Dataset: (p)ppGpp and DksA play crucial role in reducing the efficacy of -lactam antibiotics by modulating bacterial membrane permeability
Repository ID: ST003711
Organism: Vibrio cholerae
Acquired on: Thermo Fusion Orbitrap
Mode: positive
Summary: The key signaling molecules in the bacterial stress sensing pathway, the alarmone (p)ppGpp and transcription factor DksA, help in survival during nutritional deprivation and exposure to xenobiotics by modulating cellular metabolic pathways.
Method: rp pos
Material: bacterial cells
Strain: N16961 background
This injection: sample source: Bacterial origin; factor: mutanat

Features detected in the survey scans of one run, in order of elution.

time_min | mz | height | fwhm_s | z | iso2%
5.74 | 185.0806 | 1.3e4 | 20 | - | -
5.74 | 792.0808 | 1.3e4 | 9 | - | -
5.74 | 256.0929 | 7.0e3 | 14 | - | -
5.74 | 222.1125 | 5.5e3 | 27 | - | -
5.74 | 194.1621 | 3.9e3 | 11 | - | -
5.74 | 105.0398 | 3.4e3 | 14 | - | -
5.77 | 93.0128 | 4.7e3 | 98 | - | -
5.77 | 251.2007 | 4.4e3 | 32 | - | -
5.77 | 239.0950 | 4.0e3 | 23 | - | -
5.77 | 104.0707 | 3.7e3 | 9 | - | -
5.80 | 217.1070 | 6.3e3 | 13 | - | -
5.80 | 235.1904 | 4.4e3 | 80 | - | -
5.80 | 306.2429 | 4.2e3 | 25 | - | -
5.83 | 185.0057 | 6.0e3 | 94 | - | -
5.83 | 159.1129 | 5.2e3 | 57 | - | -
5.83 | 218.1832 | 4.7e3 | 78 | - | -
5.83 | 311.2559 | 3.8e3 | 13 | - | -
5.83 | 243.1955 | 3.8e3 | 11 | - | -
5.83 | 299.2469 | 3.3e3 | 9 | - | -
5.83 | 435.2956 | 2.9e3 | 16 | - | -
5.86 | 241.2049 | 7.2e3 | 28 | - | -
5.86 | 115.0374 | 5.4e3 | 91 | - | -
5.86 | 178.9638 | 4.6e3 | 16 | - | -
5.86 | 217.1588 | 3.1e3 | 30 | - | -
5.89 | 214.0897 | 7.6e3 | 218 | - | -
5.89 | 171.1015 | 6.2e3 | 14 | - | -
5.89 | 137.0296 | 5.8e3 | 87 | - | -
5.89 | 137.0592 | 5.6e3 | 18 | - | -
5.89 | 129.0543 | 5.4e3 | 28 | - | -
5.89 | 158.0813 | 4.8e3 | 32 | - | -
5.89 | 137.0767 | 4.6e3 | 12 | - | -
5.89 | 134.9588 | 4.1e3 | 23 | - | -
5.89 | 218.2197 | 3.9e3 | 20 | - | -
5.89 | 117.0547 | 3.8e3 | 32 | - | -
5.89 | 207.1355 | 3.6e3 | 16 | - | -
5.89 | 98.0602 | 3.4e3 | 11 | - | -
5.92 | 130.1591 | 9.8e3 | 142 | - | -
5.92 | 344.2070 | 7.3e3 | 9 | - | -
5.92 | 141.0659 | 4.6e3 | 20 | - | -
5.92 | 176.9845 | 4.5e3 | 39 | - | -
5.92 | 383.1678 | 3.8e3 | 23 | - | -
5.92 | 272.2301 | 3.4e3 | 14 | - | -
5.95 | 195.1380 | 6.8e3 | 105 | - | -
5.95 | 103.0060 | 3.8e3 | 21 | - | -
5.95 | 231.1955 | 3.2e3 | 14 | - | -
5.98 | 167.1066 | 1.4e4 | 14 | - | -
5.98 | 173.0288 | 8.7e3 | 144 | - | -
5.98 | 164.9798 | 5.4e3 | 14 | - | -
5.98 | 163.1482 | 5.3e3 | 149 | - | -
5.98 | 257.2112 | 3.2e3 | 23 | - | -
5.98 | 193.0472 | 3.1e3 | 14 | - | -
6.01 | 252.1887 | 4.8e3 | 177 | - | -
6.01 | 193.1223 | 4.7e3 | 149 | - | -
6.01 | 223.0962 | 4.7e3 | 43 | - | -
6.01 | 144.1020 | 3.3e3 | 34 | - | -
6.04 | 91.0391 | 9.5e3 | 229 | - | -
6.04 | 227.2370 | 5.7e3 | 21 | - | -
6.04 | 173.0790 | 5.0e3 | 48 | - | -
6.04 | 387.0964 | 4.6e3 | 51 | - | -
6.04 | 152.0165 | 4.4e3 | 18 | - | -
6.04 | 239.2370 | 4.0e3 | 16 | - | -
6.04 | 305.2518 | 3.7e3 | 30 | - | -
6.04 | 255.2684 | 3.4e3 | 12 | - | -
6.04 | 308.8618 | 3.0e3 | 14 | - | -
6.07 | 195.1226 | 5.5e3 | 41 | - | -
6.07 | 227.1643 | 5.3e3 | 119 | - | -
6.07 | 213.0006 | 3.9e3 | 14 | - | -
6.10 | 283.1752 | 1.6e4 | 7 | - | -
6.10 | 300.2018 | 1.6e4 | 9 | - | -
6.10 | 171.1015 | 5.1e3 | 9 | - | -
6.10 | 96.0890 | 4.1e3 | 14 | - | -
6.10 | 345.1951 | 3.3e3 | 20 | - | -
6.10 | 141.1136 | 3.1e3 | 20 | - | -
6.13 | 227.9384 | 4.2e3 | 21 | - | -
6.13 | 172.9770 | 4.0e3 | 21 | - | -
6.13 | 98.0602 | 2.9e3 | 14 | - | -
6.13 | 329.0054 | 2.8e3 | 18 | - | -
6.16 | 197.1173 | 4.0e3 | 21 | - | -
6.16 | 238.0825 | 3.6e3 | 11 | - | -
6.16 | 521.1363 | 3.3e3 | 9 | - | -
6.16 | 207.0996 | 3.0e3 | 14 | - | -
6.18 | 138.0550 | 1.6e4 | 23 | - | -
6.18 | 249.1851 | 5.1e3 | 108 | - | -
6.18 | 195.0994 | 4.2e3 | 30 | - | -
6.18 | 142.0863 | 4.0e3 | 27 | - | -
6.18 | 179.1066 | 3.3e3 | 16 | - | -
6.18 | 267.2320 | 3.1e3 | 20 | - | -
6.18 | 160.0969 | 2.9e3 | 16 | - | -
6.21 | 284.9286 | 5.8e3 | 230 | - | -
6.21 | 116.0166 | 5.8e3 | 271 | - | -
6.21 | 212.0529 | 4.9e3 | 57 | - | -
6.21 | 128.1152 | 4.9e3 | 41 | - | -
6.21 | 239.0951 | 4.3e3 | 16 | - | -
6.24 | 215.0890 | 1.0e4 | 7 | - | -
6.24 | 149.9974 | 8.5e3 | 282 | - | -
6.24 | 253.2164 | 6.9e3 | 46 | - | -
6.24 | 430.0885 | 4.0e3 | 18 | - | -
6.24 | 100.0839 | 3.8e3 | 28 | - | -
6.27 | 368.0824 | 1.1e4 | 7 | - | -
6.27 | 468.1020 | 8.4e3 | 307 | - | -
6.27 | 251.2007 | 4.8e3 | 21 | - | -
6.27 | 70.9806 | 3.9e3 | 60 | - | -
6.27 | 225.1477 | 3.4e3 | 11 | - | -
6.30 | 167.1067 | 1.5e4 | 16 | - | -
6.30 | 151.9746 | 6.7e3 | 248 | - | -
6.30 | 203.0591 | 5.4e3 | 55 | - | -
6.30 | 391.1089 | 3.9e3 | 25 | - | -
6.33 | 153.0071 | 5.0e3 | 19 | - | -
6.33 | 129.0545 | 4.9e3 | 19 | - | -
6.33 | 203.1431 | 4.5e3 | 32 | - | -
6.33 | 158.1257 | 4.4e3 | 16 | - | -
6.33 | 175.1099 | 4.3e3 | 62 | - | -
6.33 | 165.9255 | 3.6e3 | 14 | - | -
6.36 | 393.2977 | 5.5e3 | 32 | - | -
6.36 | 431.0859 | 5.4e3 | 23 | - | -
6.36 | 175.1118 | 4.2e3 | 34 | - | -
6.36 | 144.1101 | 4.1e3 | 28 | - | -
6.39 | 169.0858 | 6.8e3 | 34 | - | -
6.39 | 520.1392 | 5.6e3 | 64 | - | -
6.39 | 118.0945 | 4.9e3 | 35 | - | -
6.39 | 224.0670 | 4.6e3 | 19 | - | -
6.39 | 211.1330 | 3.8e3 | 27 | - | -
6.42 | 241.2045 | 7.2e3 | 14 | - | -
6.42 | 213.0006 | 5.6e3 | 35 | - | -
6.42 | 123.0918 | 4.3e3 | 30 | - | -
6.42 | 209.1150 | 4.1e3 | 30 | - | -
6.42 | 85.0286 | 3.3e3 | 27 | - | -
6.42 | 189.1122 | 2.9e3 | 21 | - | -
6.42 | 223.0961 | 2.8e3 | 14 | - | -
6.45 | 150.0059 | 5.7e3 | 214 | - | -
6.45 | 104.0707 | 5.2e3 | 51 | - | -
6.45 | 236.2090 | 5.1e3 | 137 | - | -
6.45 | 164.1363 | 4.7e3 | 50 | - | -
6.45 | 222.1126 | 4.2e3 | 25 | - | -
6.45 | 278.2327 | 3.3e3 | 14 | - | -
6.45 | 292.2200 | 3.3e3 | 18 | - | -
6.48 | 167.1066 | 1.5e4 | 30 | - | -
6.48 | 100.1122 | 7.5e3 | 37 | - | -
6.48 | 178.9638 | 4.4e3 | 19 | - | -
6.48 | 86.1047 | 3.4e3 | 16 | - | -
6.51 | 169.0859 | 1.1e4 | 16 | - | -
6.51 | 273.0945 | 1.0e4 | 7 | - | -
6.51 | 479.1433 | 8.3e3 | 80 | - | -
6.51 | 191.0679 | 5.9e3 | 19 | - | -
6.51 | 234.9462 | 5.4e3 | 58 | - | -
6.51 | 289.2374 | 5.1e3 | 59 | - | -
6.51 | 139.1393 | 4.8e3 | 41 | - | -
6.51 | 207.1356 | 3.6e3 | 23 | - | -
6.54 | 137.0595 | 4.6e3 | 18 | - | -
6.54 | 139.0503 | 4.5e3 | 117 | - | -
6.54 | 203.1067 | 3.9e3 | 16 | - | -
6.54 | 119.0704 | 3.9e3 | 12 | - | -
6.54 | 164.9792 | 3.8e3 | 12 | - | -
6.57 | 141.0659 | 5.3e3 | 27 | - | -
6.57 | 105.0398 | 4.7e3 | 48 | - | -
6.57 | 241.1799 | 4.7e3 | 16 | - | -
6.60 | 177.9925 | 5.3e3 | 34 | - | -
6.60 | 257.2112 | 4.5e3 | 50 | - | -
6.60 | 272.2303 | 4.3e3 | 14 | - | -
6.60 | 220.1777 | 4.2e3 | 19 | - | -
6.60 | 299.2469 | 3.2e3 | 18 | - | -
6.60 | 303.2018 | 3.1e3 | 12 | - | -
6.63 | 195.1226 | 6.7e3 | 12 | - | -
6.63 | 281.0512 | 4.3e3 | 18 | - | -
6.63 | 144.1019 | 3.9e3 | 14 | - | -
6.66 | 241.2047 | 8.2e3 | 19 | - | -
6.66 | 352.2824 | 5.1e3 | 23 | - | -
6.66 | 239.0762 | 4.4e3 | 99 | - | -
6.66 | 81.0172 | 4.3e3 | 30 | - | -
6.66 | 215.2006 | 4.0e3 | 19 | - | -
6.66 | 86.1047 | 3.2e3 | 11 | - | -
6.69 | 255.1721 | 1.1e4 | 193 | - | -
6.69 | 72.0446 | 9.7e3 | 176 | - | -
6.69 | 143.9969 | 5.3e3 | 152 | - | -
6.69 | 183.0628 | 4.1e3 | 16 | - | -
6.69 | 142.0350 | 3.4e3 | 7 | - | -
6.69 | 141.0542 | 3.3e3 | 11 | - | -
6.69 | 617.1992 | 3.3e3 | 12 | - | -
6.72 | 128.1152 | 5.0e3 | 32 | - | -
6.72 | 255.1956 | 4.9e3 | 71 | - | -
6.72 | 159.9693 | 4.6e3 | 30 | - | -
6.72 | 134.9587 | 3.8e3 | 18 | - | -
6.72 | 160.0969 | 3.8e3 | 18 | - | -
6.75 | 143.0703 | 1.5e4 | 51 | - | -
6.75 | 225.1824 | 1.2e4 | 229 | - | -
6.75 | 165.0523 | 5.4e3 | 48 | - | -
6.75 | 247.2057 | 3.3e3 | 12 | - | -
6.75 | 228.2040 | 3.3e3 | 23 | - | -
6.78 | 253.2162 | 7.9e3 | 11 | - | -
6.78 | 189.1638 | 4.1e3 | 27 | - | -
6.78 | 201.1120 | 3.3e3 | 27 | - | -
6.78 | 145.0860 | 3.2e3 | 7 | - | -
6.81 | 171.0993 | 9.9e3 | 23 | - | -
6.81 | 122.0894 | 4.7e3 | 37 | - | -
6.81 | 153.0068 | 4.7e3 | 14 | - | -
6.81 | 299.1984 | 4.0e3 | 44 | - | -
6.81 | 222.1125 | 3.3e3 | 16 | - | -
6.83 | 181.0406 | 7.9e3 | 12 | - | -
6.83 | 151.0754 | 6.7e3 | 21 | - | -
6.83 | 159.0587 | 5.6e3 | 7 | - | -
6.83 | 191.1794 | 5.1e3 | 57 | - | -
6.83 | 241.2047 | 4.8e3 | 12 | - | -
6.83 | 335.8807 | 3.8e3 | 12 | - | -
6.83 | 310.3105 | 3.0e3 | 16 | - | -
6.86 | 235.1905 | 4.9e3 | 21 | - | -
6.86 | 207.1359 | 4.0e3 | 11 | - | -
6.86 | 102.0093 | 2.8e3 | 14 | - | -
6.89 | 430.0890 | 4.4e3 | 14 | - | -
6.89 | 270.2509 | 4.3e3 | 44 | - | -
6.89 | 223.8841 | 3.6e3 | 18 | - | -
6.92 | 404.1268 | 1.1e4 | 126 | - | -
6.92 | 265.2163 | 4.6e3 | 60 | - | -
6.92 | 218.1832 | 4.3e3 | 44 | - | -
6.92 | 229.1436 | 4.2e3 | 18 | - | -
6.92 | 181.0859 | 3.7e3 | 21 | - | -
6.95 | 115.0389 | 4.5e3 | 71 | - | -
6.95 | 278.2328 | 4.2e3 | 32 | - | -
6.95 | 196.1778 | 3.9e3 | 21 | - | -
6.98 | 173.0808 | 7.7e3 | 34 | - | -
6.98 | 195.0631 | 5.5e3 | 43 | - | -
6.98 | 137.0594 | 5.5e3 | 18 | - | -
6.98 | 195.1226 | 5.5e3 | 21 | - | -
6.98 | 157.0261 | 5.1e3 | 9 | - | -
6.98 | 142.0350 | 4.7e3 | 32 | - | -
6.98 | 237.1853 | 4.6e3 | 53 | - | -
6.98 | 142.0863 | 3.7e3 | 16 | - | -
6.98 | 177.9925 | 3.7e3 | 27 | - | -
6.98 | 115.0869 | 3.4e3 | 16 | - | -
7.01 | 135.0441 | 1.3e4 | 16 | - | -
7.01 | 137.0767 | 4.9e3 | 21 | - | -
7.01 | 167.0702 | 3.7e3 | 18 | - | -
7.04 | 253.2162 | 7.8e3 | 12 | - | -
7.04 | 250.2013 | 4.3e3 | 117 | - | -
7.04 | 335.8807 | 3.6e3 | 12 | - | -
7.04 | 207.0991 | 3.4e3 | 30 | - | -
7.07 | 167.0679 | 7.0e3 | 60 | - | -
7.07 | 196.0029 | 5.8e3 | 215 | - | -
7.07 | 102.0093 | 4.6e3 | 34 | - | -
7.07 | 292.2200 | 3.9e3 | 35 | - | -
7.07 | 229.2163 | 3.6e3 | 20 | - | -
7.07 | 178.0355 | 3.1e3 | 12 | - | -
7.10 | 167.1066 | 1.6e4 | 18 | - | -
7.10 | 478.1463 | 1.1e4 | 252 | - | -
7.10 | 145.0860 | 5.3e3 | 25 | - | -
7.10 | 248.9674 | 4.6e3 | 9 | - | -
7.10 | 175.9853 | 4.6e3 | 12 | - | -
7.10 | 164.1363 | 4.5e3 | 27 | - | -
7.10 | 153.0527 | 3.5e3 | 16 | - | -
7.10 | 203.1431 | 3.4e3 | 12 | - | -
7.13 | 253.2164 | 9.3e3 | 39 | - | -
7.13 | 257.1360 | 6.1e3 | 115 | - | -
7.13 | 129.0534 | 5.4e3 | 53 | - | -
7.13 | 327.0082 | 4.5e3 | 21 | - | -
7.13 | 215.0663 | 4.4e3 | 27 | - | -
7.13 | 449.3604 | 3.9e3 | 14 | - | -
7.13 | 152.0165 | 3.4e3 | 16 | - | -
7.16 | 362.2416 | 1.6e4 | 7 | - | -
7.16 | 299.2469 | 5.3e3 | 20 | - | -
7.16 | 195.1226 | 5.3e3 | 21 | - | -
7.16 | 165.1387 | 4.6e3 | 25 | - | -
7.16 | 392.2878 | 4.6e3 | 32 | - | -
7.16 | 220.1777 | 4.4e3 | 53 | - | -
7.19 | 213.1486 | 7.9e3 | 51 | - | -
7.19 | 520.1392 | 6.1e3 | 66 | - | -
7.19 | 280.0967 | 5.9e3 | 41 | - | -
7.19 | 320.2878 | 4.0e3 | 16 | - | -
7.19 | 237.1460 | 4.0e3 | 12 | - | -
7.22 | 205.0119 | 1.1e4 | 158 | - | -
7.22 | 205.1224 | 7.1e3 | 209 | - | -
7.22 | 165.9255 | 5.7e3 | 82 | - | -
7.22 | 151.0752 | 5.3e3 | 18 | - | -
7.22 | 179.1049 | 5.0e3 | 121 | - | -
7.22 | 161.0961 | 5.0e3 | 106 | - | -
7.22 | 241.1799 | 4.9e3 | 28 | - | -
7.22 | 112.0758 | 4.9e3 | 190 | - | -
7.22 | 277.2139 | 4.7e3 | 21 | - | -
7.22 | 85.0286 | 3.8e3 | 12 | - | -
7.25 | 185.0809 | 1.0e4 | 67 | - | -
7.25 | 171.1016 | 9.9e3 | 37 | - | -
7.25 | 235.0941 | 9.0e3 | 11 | - | -
7.25 | 137.0596 | 6.6e3 | 23 | - | -
7.25 | 213.1123 | 5.5e3 | 51 | - | -
7.25 | 215.1281 | 3.6e3 | 11 | - | -
7.28 | 153.0067 | 4.5e3 | 20 | - | -
7.28 | 141.0659 | 4.4e3 | 28 | - | -
7.28 | 225.1478 | 4.0e3 | 43 | - | -
7.31 | 243.2319 | 5.6e3 | 67 | - | -
7.31 | 227.1279 | 3.9e3 | 9 | - | -
7.31 | 129.0660 | 3.7e3 | 30 | - | -
7.31 | 178.0355 | 3.3e3 | 11 | - | -
7.34 | 118.0686 | 9.1e3 | 193 | - | -
7.34 | 146.0812 | 6.4e3 | 399 | - | -
7.34 | 71.9520 | 4.5e3 | 23 | - | -
7.34 | 285.2790 | 3.5e3 | 16 | - | -
7.37 | 88.0839 | 8.3e3 | 87 | - | -
7.37 | 215.1431 | 6.9e3 | 19 | - | -
7.37 | 271.1693 | 5.9e3 | 7 | - | -
7.37 | 79.0544 | 5.2e3 | 74 | - | -
7.37 | 169.0472 | 4.9e3 | 18 | - | -
7.37 | 308.8618 | 4.9e3 | 85 | - | -
7.37 | 168.0080 | 3.9e3 | 18 | - | -
7.40 | 213.1483 | 6.5e3 | 11 | - | -
7.40 | 153.0069 | 5.0e3 | 12 | - | -
7.40 | 138.0549 | 4.7e3 | 16 | - | -
7.40 | 158.1257 | 4.0e3 | 23 | - | -
7.43 | 128.1071 | 7.5e3 | 215 | - | -
7.43 | 247.0942 | 5.5e3 | 12 | - | -
7.43 | 256.0792 | 4.7e3 | 53 | - | -
7.43 | 299.0794 | 4.4e3 | 18 | - | -
7.46 | 292.2200 | 4.5e3 | 30 | - | -
7.46 | 104.0707 | 3.9e3 | 28 | - | -
7.46 | 267.1957 | 3.8e3 | 19 | - | -
7.48 | 217.1071 | 1.3e4 | 14 | - | -
7.48 | 165.0910 | 1.2e4 | 82 | - | -
7.48 | 239.0890 | 1.2e4 | 12 | - | -
7.48 | 217.0472 | 9.5e3 | 11 | - | -
7.48 | 171.1015 | 7.1e3 | 11 | - | -
7.48 | 280.0967 | 5.3e3 | 32 | - | -
7.48 | 356.0695 | 5.3e3 | 27 | - | -
7.48 | 163.1482 | 5.2e3 | 25 | - | -
7.48 | 136.0757 | 4.9e3 | 154 | - | -
7.48 | 223.0967 | 4.5e3 | 34 | - | -
7.48 | 131.0704 | 4.1e3 | 21 | - | -
7.48 | 166.0863 | 4.0e3 | 11 | - | -
7.48 | 115.0387 | 3.8e3 | 11 | - | -
7.51 | 213.0733 | 1.2e4 | 16 | - | -
7.51 | 182.0812 | 9.6e3 | 7 | - | -
7.51 | 172.9787 | 5.0e3 | 34 | - | -
7.51 | 223.8841 | 4.5e3 | 57 | - | -
7.51 | 171.1744 | 4.2e3 | 16 | - | -
7.51 | 355.2821 | 4.2e3 | 16 | - | -
7.51 | 123.9408 | 4.1e3 | 18 | - | -
7.51 | 179.0681 | 3.8e3 | 37 | - | -
7.54 | 159.0653 | 1.0e4 | 39 | - | -
7.54 | 236.1130 | 8.8e3 | 11 | - | -
7.54 | 187.0965 | 6.4e3 | 206 | - | -
7.54 | 594.1583 | 5.3e3 | 58 | - | -
7.54 | 118.9820 | 3.8e3 | 9 | - | -
7.57 | 141.0911 | 1.6e4 | 119 | - | -
7.57 | 302.1720 | 9.5e3 | 126 | - | -
7.57 | 191.0679 | 7.9e3 | 23 | - | -
7.57 | 244.8861 | 4.9e3 | 34 | - | -
7.57 | 195.1228 | 4.7e3 | 44 | - | -
7.57 | 131.9615 | 4.6e3 | 62 | - | -
7.60 | 123.0806 | 1.1e4 | 19 | - | -
7.60 | 113.0190 | 7.5e3 | 151 | - | -
7.60 | 129.0543 | 6.2e3 | 51 | - | -
7.60 | 90.9768 | 4.8e3 | 21 | - | -
7.60 | 213.1486 | 4.2e3 | 7 | - | -
7.60 | 243.1957 | 3.9e3 | 7 | - | -
7.60 | 303.2017 | 3.2e3 | 12 | - | -
7.63 | 153.0911 | 1.6e4 | 96 | - | -
7.63 | 167.1066 | 1.6e4 | 18 | - | -
7.63 | 123.0034 | 1.1e4 | 80 | - | -
7.63 | 175.0730 | 5.6e3 | 11 | - | -
7.63 | 149.9611 | 5.5e3 | 35 | - | -
7.63 | 139.1393 | 4.0e3 | 14 | - | -
7.63 | 209.0785 | 3.9e3 | 23 | - | -
7.63 | 207.1356 | 3.8e3 | 11 | - | -
7.66 | 205.0859 | 1.2e4 | 21 | - | -
7.66 | 114.0551 | 9.5e3 | 395 | - | -
7.66 | 138.0549 | 6.5e3 | 16 | - | -
7.66 | 212.0530 | 5.6e3 | 25 | - | -
7.66 | 144.9482 | 5.6e3 | 87 | - | -
7.66 | 143.1431 | 4.7e3 | 34 | - | -
7.69 | 151.0749 | 7.5e3 | 20 | - | -
7.69 | 305.2517 | 4.6e3 | 11 | - | -
7.69 | 199.0965 | 4.2e3 | 14 | - | -
7.69 | 289.2375 | 3.7e3 | 25 | - | -
7.72 | 175.1114 | 4.7e3 | 14 | - | -
7.72 | 277.0959 | 4.6e3 | 34 | - | -
7.72 | 299.1985 | 4.1e3 | 16 | - | -
7.75 | 203.1278 | 9.0e3 | 23 | - | -
7.75 | 223.0940 | 6.3e3 | 90 | - | -
7.75 | 283.8398 | 4.3e3 | 20 | - | -
7.75 | 158.0813 | 4.3e3 | 14 | - | -
7.75 | 229.1424 | 3.8e3 | 16 | - | -
7.75 | 191.1795 | 3.7e3 | 21 | - | -
7.78 | 250.9031 | 7.2e3 | 133 | - | -
7.78 | 175.0966 | 5.4e3 | 16 | - | -
7.78 | 152.0165 | 4.7e3 | 16 | - | -
7.81 | 453.3435 | 1.7e4 | 5 | - | -
7.81 | 185.0808 | 1.1e4 | 19 | - | -
7.81 | 138.0550 | 6.9e3 | 55 | - | -
7.81 | 217.8672 | 5.3e3 | 58 | - | -
7.81 | 243.2319 | 4.7e3 | 27 | - | -
7.81 | 392.2877 | 4.4e3 | 21 | - | -
7.81 | 225.1472 | 4.2e3 | 21 | - | -
7.84 | 148.9757 | 1.6e4 | 14 | - | -
7.84 | 218.0280 | 9.3e3 | 48 | - | -
7.84 | 169.0860 | 9.2e3 | 89 | - | -
7.84 | 257.1364 | 7.3e3 | 27 | - | -
7.84 | 221.0785 | 5.7e3 | 21 | - | -
7.84 | 153.0067 | 5.5e3 | 35 | - | -
7.84 | 127.0391 | 5.5e3 | 14 | - | -
7.84 | 172.1414 | 4.7e3 | 213 | - | -
7.84 | 93.0700 | 4.6e3 | 14 | - | -
7.84 | 307.1125 | 3.0e3 | 11 | - | -
7.87 | 131.1068 | 9.5e3 | 11 | - | -
7.87 | 137.0595 | 7.0e3 | 30 | - | -
